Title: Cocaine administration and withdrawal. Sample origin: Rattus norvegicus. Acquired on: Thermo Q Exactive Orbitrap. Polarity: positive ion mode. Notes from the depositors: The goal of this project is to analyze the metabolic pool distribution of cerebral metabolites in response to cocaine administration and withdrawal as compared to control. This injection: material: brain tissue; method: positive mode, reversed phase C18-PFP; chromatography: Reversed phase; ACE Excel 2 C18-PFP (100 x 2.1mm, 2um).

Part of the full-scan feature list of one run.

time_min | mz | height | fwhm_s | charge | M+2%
3.38 | 175.0 | 3.7e4 | 20 | - | -
3.38 | 618.1 | 3.6e4 | 3 | 1 | -
3.38 | 679.3 | 3.3e4 | 3 | 1 | -
3.39 | 313.2 | 1.1e5 | 2 | 1 | -
3.39 | 315.5 | 4.6e4 | 2 | - | -
3.39 | 591.3 | 4.5e4 | 2 | 1 | -
3.39 | 777.8 | 4.4e4 | 3 | - | -
3.40 | 756.6 | 1.0e5 | 4 | - | -
3.40 | 997.0 | 3.5e4 | 3 | - | -
3.40 | 292.2 | 5.4e4 | 3 | - | -
3.40 | 747.8 | 3.0e4 | 5 | - | -
3.41 | 184.2 | 1.3e5 | 2 | - | -
3.41 | 817.7 | 1.3e5 | 3 | - | -
3.41 | 740.0 | 3.6e4 | 4 | - | -
3.41 | 176.1 | 3.2e4 | 8 | - | -
3.42 | 186.1 | 1.3e5 | 45 | - | -
3.42 | 244.2 | 6.0e4 | 2 | 1 | -
3.42 | 95.2 | 8.2e4 | 3 | - | -
3.42 | 372.2 | 5.6e4 | 2 | 1 | -
3.42 | 208.9 | 3.3e4 | 17 | - | -
3.42 | 922.7 | 3.3e4 | 4 | - | -
3.43 | 919.3 | 4.0e4 | 5 | 1 | -
3.43 | 918.6 | 3.4e4 | 6 | - | -
3.44 | 469.3 | 1.1e5 | 2 | - | -
3.44 | 870.3 | 9.1e4 | 3 | - | -
3.44 | 377.2 | 4.4e4 | 2 | - | -
3.44 | 221.0 | 3.6e4 | 3 | - | -
3.45 | 263.9 | 1.2e5 | 2 | 1 | -
3.45 | 930.8 | 4.7e4 | 4 | 1 | 30
3.45 | 891.7 | 3.2e4 | 2 | - | -
3.45 | 725.6 | 6.0e4 | 6 | - | -
3.45 | 892.4 | 3.8e4 | 4 | - | -
3.45 | 974.9 | 3.2e4 | 2 | - | -
3.46 | 689.3 | 3.9e4 | 4 | - | -
3.46 | 847.8 | 3.2e4 | 3 | - | -
3.46 | 690.4 | 3.0e4 | 2 | - | -
3.46 | 131.2 | 3.0e4 | 8 | - | -
3.47 | 208.1 | 5.6e4 | 3 | - | -
3.47 | 326.7 | 4.0e4 | 1 | - | -
3.47 | 704.8 | 3.8e4 | 4 | - | -
3.47 | 258.2 | 3.4e4 | 3 | - | -
3.47 | 652.3 | 1.4e5 | 2 | 1 | 12
3.47 | 926.1 | 4.7e4 | 3 | - | -
3.47 | 337.7 | 4.3e4 | 1 | - | -
3.47 | 925.5 | 4.2e4 | 3 | - | -
3.47 | 726.6 | 3.9e4 | 5 | 1 | -
3.47 | 318.3 | 3.6e4 | 2 | - | -
3.48 | 166.1 | 1.5e5 | 2 | - | -
3.48 | 704.5 | 6.8e4 | 2 | - | -
3.48 | 767.8 | 6.7e4 | 3 | - | -
3.48 | 735.7 | 6.0e4 | 2 | - | -
3.48 | 919.7 | 5.2e4 | 4 | - | -
3.48 | 749.2 | 4.8e4 | 4 | - | -
3.48 | 320.6 | 3.3e4 | 2 | - | -
3.48 | 790.8 | 3.2e4 | 3 | - | -
3.48 | 960.8 | 3.1e4 | 3 | - | -
3.48 | 742.9 | 2.9e4 | 3 | 1 | -
3.49 | 882.2 | 9.1e4 | 3 | - | -
3.49 | 446.9 | 6.7e4 | 3 | - | -
3.49 | 449.8 | 6.5e4 | 3 | 1 | -
3.49 | 916.6 | 4.8e4 | 3 | 1 | -
3.49 | 352.2 | 4.7e4 | 2 | - | -
3.49 | 313.1 | 4.7e4 | 3 | - | -
3.49 | 750.3 | 4.1e4 | 2 | 1 | -
3.49 | 762.8 | 3.3e4 | 3 | - | -
3.49 | 913.7 | 3.2e4 | 3 | - | -
3.49 | 744.4 | 3.2e4 | 5 | - | -
3.49 | 806.8 | 3.1e4 | 2 | - | -
3.50 | 796.3 | 1.5e5 | 2 | 1 | -
3.50 | 359.8 | 1.4e5 | 2 | - | -
3.50 | 597.8 | 1.3e5 | 2 | - | -
3.50 | 598.8 | 1.1e5 | 2 | 1 | -
3.50 | 604.9 | 9.8e4 | 2 | - | -
3.50 | 919.1 | 6.9e4 | 3 | - | -
3.50 | 607.9 | 6.2e4 | 2 | 1 | -
3.50 | 759.2 | 6.1e4 | 4 | 1 | -
3.50 | 758.1 | 5.2e4 | 4 | - | -
3.50 | 778.2 | 4.8e4 | 1 | - | -
3.50 | 769.8 | 4.8e4 | 2 | 1 | -
3.50 | 332.1 | 4.8e4 | 2 | - | -
3.50 | 133.2 | 4.7e4 | 94 | - | -
3.50 | 834.1 | 4.5e4 | 3 | - | -
3.50 | 895.1 | 4.1e4 | 6 | - | -
3.50 | 681.1 | 3.9e4 | 3 | - | -
3.50 | 785.1 | 3.5e4 | 4 | - | -
3.50 | 240.0 | 3.4e4 | 4 | - | -
3.50 | 960.1 | 3.3e4 | 3 | - | -
3.50 | 862.6 | 3.2e4 | 3 | - | -
3.50 | 789.3 | 3.2e4 | 2 | - | -
3.50 | 436.8 | 3.2e4 | 2 | - | -
3.50 | 271.1 | 3.2e4 | 4 | - | -
3.50 | 719.3 | 3.1e4 | 6 | - | -
3.50 | 785.9 | 3.0e4 | 4 | - | -
3.50 | 717.5 | 3.0e4 | 2 | 1 | -
3.50 | 602.8 | 1.3e5 | 2 | - | -
3.50 | 136.2 | 1.0e5 | 3 | - | -
3.50 | 314.9 | 9.5e4 | 3 | - | -
3.50 | 298.0 | 8.9e4 | 3 | 1 | -
3.50 | 682.9 | 8.8e4 | 2 | - | -
3.50 | 606.9 | 8.7e4 | 2 | - | -
3.50 | 657.5 | 8.4e4 | 2 | - | -
3.50 | 134.3 | 8.0e4 | 2 | - | -
3.50 | 709.2 | 7.3e4 | 2 | 1 | -
3.50 | 605.8 | 7.2e4 | 2 | - | -
3.50 | 423.2 | 7.1e4 | 3 | - | -
3.50 | 775.4 | 6.7e4 | 3 | - | -
3.50 | 316.0 | 6.7e4 | 2 | 1 | -
3.50 | 765.4 | 6.3e4 | 3 | - | -
3.50 | 764.4 | 5.9e4 | 1 | - | -
3.50 | 270.1 | 5.9e4 | 2 | - | -
3.50 | 777.5 | 5.7e4 | 2 | - | -
3.50 | 776.4 | 5.7e4 | 2 | - | -
3.50 | 781.3 | 5.0e4 | 2 | - | -
3.50 | 358.6 | 4.9e4 | 3 | - | -
3.50 | 579.1 | 4.8e4 | 2 | - | -
3.50 | 773.9 | 4.8e4 | 3 | - | -
3.50 | 688.4 | 4.4e4 | 2 | - | -
3.50 | 760.9 | 4.3e4 | 3 | - | -
3.50 | 747.3 | 4.2e4 | 2 | 1 | -
3.50 | 754.6 | 4.1e4 | 2 | - | -
3.50 | 415.1 | 4.0e4 | 2 | - | -
3.50 | 753.1 | 4.0e4 | 1 | - | -
3.50 | 887.1 | 3.9e4 | 2 | - | -
3.50 | 730.2 | 3.8e4 | 3 | - | -
3.50 | 840.3 | 3.8e4 | 3 | - | -
3.50 | 967.7 | 3.7e4 | 6 | - | -
3.50 | 914.6 | 3.5e4 | 3 | 1 | -
3.50 | 794.8 | 3.3e4 | 3 | - | -
3.50 | 791.6 | 3.0e4 | 3 | - | -
3.51 | 179.4 | 1.3e5 | 3 | - | -
3.51 | 766.4 | 1.2e5 | 3 | - | -
3.51 | 603.9 | 1.1e5 | 3 | - | -
3.51 | 883.1 | 9.1e4 | 4 | - | -
3.51 | 448.8 | 8.7e4 | 3 | - | -
3.51 | 588.5 | 8.2e4 | 2 | 1 | -
3.51 | 255.1 | 7.7e4 | 2 | - | -
3.51 | 202.1 | 7.6e4 | 6 | - | -
3.51 | 312.0 | 7.3e4 | 3 | - | -
3.51 | 330.7 | 7.0e4 | 2 | - | -
3.51 | 593.0 | 6.2e4 | 2 | - | -
3.51 | 745.2 | 4.9e4 | 4 | - | -
3.51 | 709.9 | 4.5e4 | 3 | - | -
3.51 | 427.2 | 4.1e4 | 3 | - | -
3.51 | 921.0 | 4.1e4 | 4 | - | -
3.51 | 434.7 | 4.1e4 | 2 | - | -
3.51 | 759.5 | 4.0e4 | 3 | - | -
3.51 | 779.5 | 3.5e4 | 3 | - | -
3.51 | 669.6 | 3.4e4 | 2 | - | -
3.51 | 468.1 | 3.2e4 | 2 | - | -
3.51 | 580.1 | 3.2e4 | 4 | - | -
3.51 | 314.1 | 3.2e4 | 4 | - | -
3.51 | 692.8 | 3.1e4 | 4 | - | -
3.51 | 971.3 | 3.0e4 | 2 | - | -
3.52 | 445.9 | 1.1e5 | 4 | - | -
3.52 | 250.0 | 1.1e5 | 2 | - | -
3.52 | 447.8 | 7.3e4 | 3 | - | -
3.52 | 424.2 | 5.5e4 | 4 | - | -
3.52 | 965.5 | 4.8e4 | 2 | - | -
3.52 | 445.0 | 4.6e4 | 3 | - | -
3.52 | 425.1 | 4.6e4 | 5 | - | -
3.52 | 920.6 | 4.2e4 | 3 | - | -
3.52 | 394.0 | 4.0e4 | 3 | - | -
3.52 | 289.2 | 3.6e4 | 3 | - | -
3.52 | 215.1 | 3.3e4 | 5 | - | -
3.52 | 793.6 | 3.3e4 | 2 | - | -
3.52 | 684.6 | 3.0e4 | 4 | - | -
3.52 | 850.6 | 7.8e4 | 3 | 1 | -
3.52 | 846.2 | 3.4e4 | 3 | - | -
3.53 | 214.0 | 8.5e4 | 3 | - | -
3.53 | 851.2 | 4.7e4 | 2 | - | -
3.53 | 117.2 | 4.3e4 | 5 | - | -
3.53 | 859.6 | 3.4e4 | 3 | - | -
3.53 | 329.3 | 3.2e4 | 3 | - | -
3.53 | 859.0 | 3.0e4 | 10 | - | -
3.53 | 260.1 | 5.4e4 | 2 | - | -
3.53 | 212.2 | 3.6e4 | 7 | - | -
3.53 | 140.2 | 3.5e4 | 2 | - | -
3.53 | 211.0 | 3.1e4 | 14 | - | -
3.54 | 630.9 | 1.2e5 | 3 | 1 | -
3.54 | 218.0 | 6.9e4 | 6 | - | -
3.54 | 210.0 | 3.8e4 | 17 | - | -
3.54 | 943.5 | 3.6e4 | 2 | - | -
3.54 | 330.0 | 3.4e4 | 8 | - | -
3.54 | 685.9 | 3.2e4 | 3 | - | -
3.55 | 696.4 | 1.2e5 | 3 | - | -
3.55 | 348.7 | 9.0e4 | 2 | - | -
3.55 | 895.7 | 7.5e4 | 2 | 1 | -
3.55 | 340.3 | 4.6e4 | 2 | - | -
3.55 | 188.1 | 3.9e4 | 19 | - | -
3.55 | 902.6 | 3.5e4 | 2 | 1 | -
3.55 | 923.1 | 3.2e4 | 3 | - | -
3.55 | 963.4 | 3.0e4 | 3 | - | -
3.56 | 390.3 | 9.5e4 | 2 | 1 | -
3.56 | 889.4 | 4.1e4 | 3 | 1 | -
3.56 | 824.5 | 3.7e4 | 4 | - | -
3.56 | 388.5 | 3.0e4 | 3 | - | -
3.56 | 416.3 | 5.7e4 | 2 | - | -
3.56 | 814.0 | 3.1e4 | 2 | - | -
3.56 | 226.1 | 3.1e4 | 4 | - | -
3.57 | 399.3 | 4.2e4 | 2 | - | -
